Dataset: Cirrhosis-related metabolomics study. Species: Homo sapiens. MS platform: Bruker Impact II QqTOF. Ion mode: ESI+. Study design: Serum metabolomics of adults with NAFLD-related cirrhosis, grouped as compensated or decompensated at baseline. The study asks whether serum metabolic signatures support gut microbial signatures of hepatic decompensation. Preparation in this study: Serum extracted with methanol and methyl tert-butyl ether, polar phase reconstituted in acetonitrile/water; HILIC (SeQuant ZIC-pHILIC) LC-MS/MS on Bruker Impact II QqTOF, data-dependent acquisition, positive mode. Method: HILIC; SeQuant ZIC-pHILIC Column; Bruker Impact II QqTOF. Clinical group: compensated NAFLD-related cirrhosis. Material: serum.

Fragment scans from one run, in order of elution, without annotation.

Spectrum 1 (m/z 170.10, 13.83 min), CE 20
96.07:100 170.10:51 109.08:50

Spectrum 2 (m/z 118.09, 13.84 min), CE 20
118.09:100

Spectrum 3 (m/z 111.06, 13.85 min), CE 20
82.06:100 83.06:77 81.05:66 111.06:64

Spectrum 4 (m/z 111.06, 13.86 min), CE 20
82.06:100 83.06:78 111.06:64

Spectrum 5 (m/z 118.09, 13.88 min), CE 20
118.09:100

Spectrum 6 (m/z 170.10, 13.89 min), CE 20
96.07:100 170.10:46 109.08:41

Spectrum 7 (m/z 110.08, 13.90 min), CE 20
83.06:100 82.06:76

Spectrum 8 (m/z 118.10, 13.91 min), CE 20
118.09:100

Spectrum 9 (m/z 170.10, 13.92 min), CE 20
96.07:100 170.10:48

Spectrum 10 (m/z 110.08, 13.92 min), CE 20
82.06:100 83.06:98 110.08:82

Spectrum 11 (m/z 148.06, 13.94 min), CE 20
84.05:100

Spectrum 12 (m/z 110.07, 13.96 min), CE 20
82.06:100 110.08:81 83.06:73

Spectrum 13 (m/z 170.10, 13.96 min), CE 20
96.07:100 170.10:35

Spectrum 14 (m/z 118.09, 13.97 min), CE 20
118.09:100

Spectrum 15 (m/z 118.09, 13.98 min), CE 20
118.09:100

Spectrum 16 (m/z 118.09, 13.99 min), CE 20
118.09:100

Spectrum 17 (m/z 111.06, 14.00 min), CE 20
82.06:100 111.06:94 83.06:92

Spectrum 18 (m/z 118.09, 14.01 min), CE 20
118.09:100

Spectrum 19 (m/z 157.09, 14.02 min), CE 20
110.08:100 83.06:20 93.05:12 82.06:8 95.06:8 111.08:7

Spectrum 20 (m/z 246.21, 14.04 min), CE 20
246.21:100 88.08:24

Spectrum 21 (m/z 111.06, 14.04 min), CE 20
111.06:100 82.06:98 83.06:74

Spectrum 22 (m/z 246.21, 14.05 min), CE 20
246.21:100 88.08:28

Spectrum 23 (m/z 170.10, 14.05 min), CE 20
96.07:100 170.10:53 109.08:47

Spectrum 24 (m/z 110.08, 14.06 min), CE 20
83.06:100 82.06:74

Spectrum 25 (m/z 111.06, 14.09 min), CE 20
83.06:100 111.06:85 82.06:71

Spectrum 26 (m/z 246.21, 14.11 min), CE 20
246.21:100 88.08:45

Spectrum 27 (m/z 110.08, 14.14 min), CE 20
83.06:100 82.06:76

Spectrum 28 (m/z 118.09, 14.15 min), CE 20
118.09:100

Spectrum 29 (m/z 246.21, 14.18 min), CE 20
246.21:100 88.08:38 106.09:31 228.20:27

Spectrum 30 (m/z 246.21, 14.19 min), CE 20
246.21:100 228.20:21

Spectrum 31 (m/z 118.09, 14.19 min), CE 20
118.09:100

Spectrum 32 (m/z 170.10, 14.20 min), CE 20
96.07:100 170.10:83

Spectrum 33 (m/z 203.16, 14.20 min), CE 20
70.07:100

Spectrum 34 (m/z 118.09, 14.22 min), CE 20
118.09:100

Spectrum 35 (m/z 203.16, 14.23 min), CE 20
70.07:100 203.16:56 116.08:51 71.06:44

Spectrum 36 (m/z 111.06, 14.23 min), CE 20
82.06:100 83.06:72

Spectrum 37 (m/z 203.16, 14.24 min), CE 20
70.07:100 71.06:84 116.07:79 203.16:52

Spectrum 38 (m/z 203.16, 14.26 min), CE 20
70.07:100 71.06:43 88.09:42 116.08:41 203.16:37

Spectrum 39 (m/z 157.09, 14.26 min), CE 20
110.08:100 83.06:22 93.05:13 82.06:10 95.07:7 111.08:5 81.05:4 98.98:4

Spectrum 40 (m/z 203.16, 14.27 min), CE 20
70.07:100 116.08:76 71.06:41 203.16:40 172.11:34

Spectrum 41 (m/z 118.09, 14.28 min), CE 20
118.09:100

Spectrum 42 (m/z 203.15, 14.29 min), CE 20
70.07:100 116.08:48 71.06:45 203.16:29 133.10:26 88.09:18

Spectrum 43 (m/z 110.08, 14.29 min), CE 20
82.06:100

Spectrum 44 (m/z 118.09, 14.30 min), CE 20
118.09:100

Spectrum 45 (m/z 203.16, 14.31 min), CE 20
70.07:100 116.07:70 71.06:41 203.16:37 88.09:26 119.02:14 115.09:13

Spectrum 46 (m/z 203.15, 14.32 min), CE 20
70.07:100 71.06:62 203.16:58 116.08:43 88.09:33 158.13:17

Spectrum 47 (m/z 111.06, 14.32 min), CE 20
82.06:100

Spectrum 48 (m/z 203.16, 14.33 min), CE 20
70.07:100 71.06:62 116.07:55 203.16:52 88.09:33 158.14:20 172.12:18 133.10:16

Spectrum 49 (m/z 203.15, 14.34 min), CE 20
70.07:100 116.08:52 71.06:43 203.16:35 88.09:17 115.09:15 158.13:12 172.12:12

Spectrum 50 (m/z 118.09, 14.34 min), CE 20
118.09:100

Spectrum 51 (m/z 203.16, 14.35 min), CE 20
70.07:100 116.07:52 203.16:50 71.06:45 88.09:27 172.11:26 133.10:15 158.13:13 115.09:13

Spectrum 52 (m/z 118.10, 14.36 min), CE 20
118.09:100

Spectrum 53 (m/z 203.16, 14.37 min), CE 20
70.07:100 71.06:72 116.08:68 203.16:50 88.09:28 115.09:20 133.10:13 172.11:13 158.13:12

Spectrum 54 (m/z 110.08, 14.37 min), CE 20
83.06:100

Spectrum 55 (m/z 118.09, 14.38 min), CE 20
118.09:100

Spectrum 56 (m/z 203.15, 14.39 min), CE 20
70.07:100 116.08:56 203.16:49 71.06:36 88.09:27 158.13:15 172.11:13 133.10:12 115.09:12

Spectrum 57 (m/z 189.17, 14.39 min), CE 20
84.08:100 130.09:57

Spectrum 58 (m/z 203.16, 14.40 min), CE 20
70.07:100 116.08:70 203.16:69 71.06:60 158.13:28 88.09:24 133.10:23 172.11:15 115.09:11

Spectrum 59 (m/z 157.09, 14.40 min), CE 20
110.08:100 83.06:16 93.05:9 82.06:8 111.08:6 95.06:5 98.98:4 116.99:3

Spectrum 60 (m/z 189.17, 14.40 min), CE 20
84.08:100

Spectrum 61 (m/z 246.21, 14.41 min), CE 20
246.21:100 88.08:26 70.07:23

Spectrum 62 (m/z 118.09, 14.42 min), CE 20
118.09:100

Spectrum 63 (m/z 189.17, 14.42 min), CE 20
84.08:100 130.09:42 189.16:35

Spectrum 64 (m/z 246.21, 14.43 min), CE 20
246.21:100 88.08:36

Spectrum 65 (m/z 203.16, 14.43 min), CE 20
70.07:100 203.16:62 116.08:50 88.09:43 71.06:38 172.11:16 133.10:16 158.14:12

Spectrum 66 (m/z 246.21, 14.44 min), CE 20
246.21:100 81.07:24 88.08:24

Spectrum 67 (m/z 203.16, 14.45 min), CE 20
70.07:100 116.08:62 203.16:47 71.06:46 88.09:27 158.13:17 172.11:15 115.09:10

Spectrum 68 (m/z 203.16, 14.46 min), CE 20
70.07:100 116.08:57 203.16:48 71.06:43 88.09:26 158.13:18 133.10:13 172.11:10 115.09:8

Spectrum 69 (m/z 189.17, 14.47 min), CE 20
84.08:100 130.09:33 189.17:22

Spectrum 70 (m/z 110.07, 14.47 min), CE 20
82.06:100

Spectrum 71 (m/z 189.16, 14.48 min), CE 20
84.08:100 130.09:31 189.17:24

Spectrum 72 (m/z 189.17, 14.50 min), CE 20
84.08:100 130.09:52 189.17:24

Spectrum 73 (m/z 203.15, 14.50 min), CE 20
70.07:100 116.08:58 71.06:58 203.16:54 88.09:21 158.13:16 172.11:14 133.10:14 115.09:9

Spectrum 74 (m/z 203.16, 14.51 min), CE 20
70.07:100 116.08:63 203.16:58 71.06:45 88.09:30 158.14:18 172.12:14 133.10:11

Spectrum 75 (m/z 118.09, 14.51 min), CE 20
118.09:100

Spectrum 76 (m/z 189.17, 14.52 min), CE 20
84.08:100 130.09:49 189.16:24

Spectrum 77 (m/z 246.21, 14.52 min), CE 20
246.21:100 228.20:17

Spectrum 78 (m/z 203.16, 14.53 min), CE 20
70.07:100 203.16:50 116.08:44 71.06:35 88.09:33 158.14:13 133.10:10 172.11:10

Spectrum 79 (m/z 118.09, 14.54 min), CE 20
118.09:100

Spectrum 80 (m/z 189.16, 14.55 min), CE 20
84.08:100 130.09:36 189.16:19

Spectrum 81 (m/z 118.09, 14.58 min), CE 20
118.09:100

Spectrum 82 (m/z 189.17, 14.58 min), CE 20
84.08:100 130.09:45 189.17:24

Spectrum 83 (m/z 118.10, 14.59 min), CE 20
118.09:100

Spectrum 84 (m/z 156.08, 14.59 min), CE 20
110.08:100 83.06:23 93.05:12 156.08:9 111.08:8 95.06:7 82.06:7 98.98:6

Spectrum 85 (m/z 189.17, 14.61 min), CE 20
84.08:100 130.09:36 189.17:30

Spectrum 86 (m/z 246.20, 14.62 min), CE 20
246.21:100 88.08:24 228.20:20

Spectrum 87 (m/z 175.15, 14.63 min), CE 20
84.09:100

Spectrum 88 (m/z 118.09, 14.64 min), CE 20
118.09:100

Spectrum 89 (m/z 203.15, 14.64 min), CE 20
70.07:100 116.08:56 203.16:52 71.06:44 88.09:25

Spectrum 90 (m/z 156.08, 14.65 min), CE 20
110.08:100 83.06:20 93.05:13 156.08:13 82.06:12 111.08:11 95.06:8 98.98:7

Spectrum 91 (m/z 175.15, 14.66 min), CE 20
84.08:100

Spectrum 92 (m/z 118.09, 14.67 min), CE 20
118.09:100

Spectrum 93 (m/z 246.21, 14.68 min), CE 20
246.21:100 88.08:24

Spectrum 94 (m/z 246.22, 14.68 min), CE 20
246.21:100 88.08:36

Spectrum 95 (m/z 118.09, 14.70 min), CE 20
118.09:100

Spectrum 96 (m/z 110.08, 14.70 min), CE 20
82.06:100

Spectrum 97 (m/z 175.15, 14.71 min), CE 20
84.08:100

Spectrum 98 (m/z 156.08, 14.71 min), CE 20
110.08:100 83.06:22 93.05:12 156.08:11 111.08:10 95.06:9 82.06:8 98.98:4

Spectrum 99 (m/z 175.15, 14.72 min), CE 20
84.08:100

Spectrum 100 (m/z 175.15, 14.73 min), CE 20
84.08:100 130.09:28
